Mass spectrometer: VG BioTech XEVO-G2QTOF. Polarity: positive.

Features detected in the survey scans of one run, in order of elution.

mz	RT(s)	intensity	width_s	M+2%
1093.425	311	4.5e2	1	-
1094.408	311	5.3e2	2	-
579.398	311	4.1e2	1	-
663.106	311	5.9e2	1	-
1115.292	311	3.1e2	0	-
1019.373	311	4.7e2	1	-
155.108	311	3.4e2	1	-
646.256	311	8.7e2	2	-
1115.338	311	5.6e2	2	-
887.492	311	8.6e2	3	-
888.511	311	5.4e2	1	-
362.095	311	4.6e2	3	-
537.217	311	3.2e2	2	-
590.144	311	9.1e2	4	-
493.178	311	6.6e2	2	-
1093.403	311	6.0e2	1	-
887.526	311	3.2e2	1	-
647.248	311	3.1e2	3	-
650.179	312	7.2e2	4	-
741.451	312	4.5e2	3	-
128.949	312	3.2e2	2	-
609.165	312	6.6e2	1	-
439.289	312	5.3e2	1	-
609.141	312	5.1e2	2	-
887.509	312	8.2e2	2	-
1018.371	312	6.5e2	2	-
569.236	312	3.9e2	2	-
887.478	312	3.4e2	3	-
579.391	312	6.2e2	5	-
1018.344	312	4.4e2	2	-
439.286	314	4.1e2	2	-
594.173	314	3.1e2	4	-
724.376	314	4.9e2	0	-
186.956	314	3.8e2	3	-
576.294	314	6.4e2	2	-
492.170	314	6.5e2	1	-
649.190	314	3.2e2	1	-
492.182	314	3.9e2	2	-
169.977	314	3.5e2	6	-
576.312	314	3.5e2	1	-
549.175	314	3.3e2	2	-
642.168	315	3.2e2	1	-
903.499	315	3.6e2	2	-
112.017	315	4.0e2	1	-
451.213	315	5.7e2	2	-
611.375	315	4.5e2	1	-
648.189	315	3.9e2	1	-
527.194	315	3.5e2	1	-
495.204	315	4.5e2	1	-
763.137	315	3.2e2	2	-
396.213	315	5.7e2	1	-
576.300	315	4.9e2	1	-
549.182	315	3.4e2	2	-
663.108	316	4.8e2	2	-
449.319	316	3.6e2	1	-
563.189	316	3.1e2	1	-
396.206	316	3.7e2	1	-
636.311	316	3.3e2	1	-
1017.354	316	8.8e2	3	-
481.179	316	3.4e2	0	-
1017.374	316	5.8e2	1	-
611.386	316	5.0e2	1	-
449.328	316	3.7e2	2	-
663.118	316	3.9e2	2	-
396.220	316	4.4e2	1	-
130.967	316	3.3e2	5	-
762.264	317	4.0e2	1	-
1017.335	317	3.4e2	1	-
130.963	317	3.3e2	1	-
465.180	317	3.7e2	1	-
130.967	318	3.4e2	2	-
453.260	318	3.2e2	1	-
484.198	318	3.5e2	1	-
527.199	318	3.3e2	1	-
155.107	318	4.4e2	1	-
761.248	318	3.6e2	1	-
597.205	318	3.2e2	2	-
453.264	318	3.1e2	2	-
616.298	319	4.9e2	2	-
484.205	319	8.4e2	1	-
573.145	319	4.2e2	4	-
467.175	319	3.2e2	0	-
1217.338	319	3.7e2	2	-
626.180	320	3.6e2	1	-
616.290	320	3.5e2	1	-
749.124	320	3.3e2	1	-
573.133	320	3.2e2	2	-
745.134	320	3.2e2	3	-
466.192	320	6.8e2	3	-
155.106	320	3.8e2	2	-
1119.353	320	5.4e2	2	-
484.214	320	4.4e2	1	-
630.277	320	4.0e2	1	-
1217.320	320	5.3e2	1	-
1120.345	320	3.1e2	2	-
484.193	321	4.8e2	1	-
594.170	321	5.5e2	2	-
447.309	321	4.6e2	2	-
510.184	321	4.5e2	1	-
1139.376	321	4.6e2	1	-
749.130	321	3.2e2	2	-
747.135	321	4.2e2	2	-
484.205	322	6.9e2	1	-
611.164	322	8.7e2	2	-
523.217	322	3.4e2	1	-
363.105	322	3.5e2	2	-
747.144	322	3.9e2	1	-
591.088	322	3.2e2	1	-
186.956	322	3.5e2	1	-
494.181	323	7.5e2	0	-
621.183	323	5.6e2	3	-
513.205	323	3.5e2	2	-
611.153	323	4.0e2	1	-
553.247	323	3.9e2	2	-
1137.381	323	3.2e2	1	-
167.143	323	3.8e2	2	-
650.196	323	6.3e2	1	-
650.186	323	7.1e2	2	-
185.153	324	5.3e2	2	-
442.262	324	4.0e2	2	-
158.004	324	3.7e2	2	-
463.192	324	4.1e2	2	-
509.176	324	4.4e2	1	-
611.181	324	3.1e2	1	-
648.412	324	4.8e2	1	-
566.194	324	3.1e2	0	-
527.189	324	4.0e2	2	-
483.194	325	4.4e2	1	-
158.001	325	4.1e2	2	-
483.210	325	6.0e2	1	-
566.221	325	7.8e2	1	-
442.266	325	4.0e2	2	-
169.977	325	3.8e2	4	-
609.158	325	8.1e2	1	-
579.189	325	5.4e2	3	-
128.950	325	3.7e2	3	-
648.403	326	5.4e2	0	-
130.971	326	3.2e2	1	-
567.211	326	5.4e2	3	-
110.019	326	4.5e2	2	-
511.186	326	3.9e2	1	-
155.106	326	4.4e2	3	-
155.108	327	4.4e2	1	-
591.141	327	5.2e2	1	-
552.240	327	5.3e2	1	-
158.003	327	5.0e2	3	-
640.186	327	4.5e2	1	-
186.957	327	3.6e2	2	-
566.224	328	8.8e2	1	-
435.257	328	4.8e2	1	-
130.966	328	4.9e2	3	-
533.222	328	6.0e2	2	-
139.111	328	4.7e2	3	-
640.196	329	9.1e2	1	-
185.152	329	3.4e2	2	-
638.192	329	7.6e2	3	-
112.018	329	6.5e2	8	-
231.159	329	3.6e2	1	-
641.206	329	4.4e2	1	-
593.165	329	4.7e2	1	-
513.231	330	7.4e2	2	-
607.143	330	7.3e2	1	-
571.252	330	4.3e2	1	-
558.285	330	3.7e2	2	-
640.192	330	6.8e2	1	-
163.038	330	3.9e2	1	-
533.211	330	4.8e2	2	-
574.282	330	4.0e2	2	-
532.219	330	3.7e2	2	-
433.241	330	4.6e2	2	-
593.169	331	6.8e2	1	-
513.224	331	4.6e2	1	-
574.291	331	3.8e2	1	-
640.192	331	3.1e2	1	-
567.215	331	3.5e2	1	-
110.019	331	5.9e2	2	-
545.192	331	4.9e2	1	-
130.965	332	3.4e2	3	-
510.185	332	3.4e2	2	-
532.201	332	3.1e2	1	-
593.174	332	5.1e2	1	-
546.215	333	5.7e2	1	-
567.221	333	5.6e2	1	-
433.238	333	7.7e2	2	-
566.203	333	3.6e2	1	-
529.190	333	5.8e2	1	-
112.019	333	3.4e2	1	-
569.232	333	3.9e2	3	-
499.195	333	3.6e2	4	-
1249.308	333	3.8e2	2	-
110.021	333	3.4e2	3	-
510.175	333	3.6e2	1	-
667.182	333	3.5e2	1	-
765.128	333	3.4e2	2	-
1151.309	334	3.9e2	1	-
169.977	334	3.1e2	1	-
1250.310	334	3.4e2	1	-
763.131	334	5.5e2	3	-
568.236	334	3.5e2	1	-
547.199	334	4.6e2	1	-
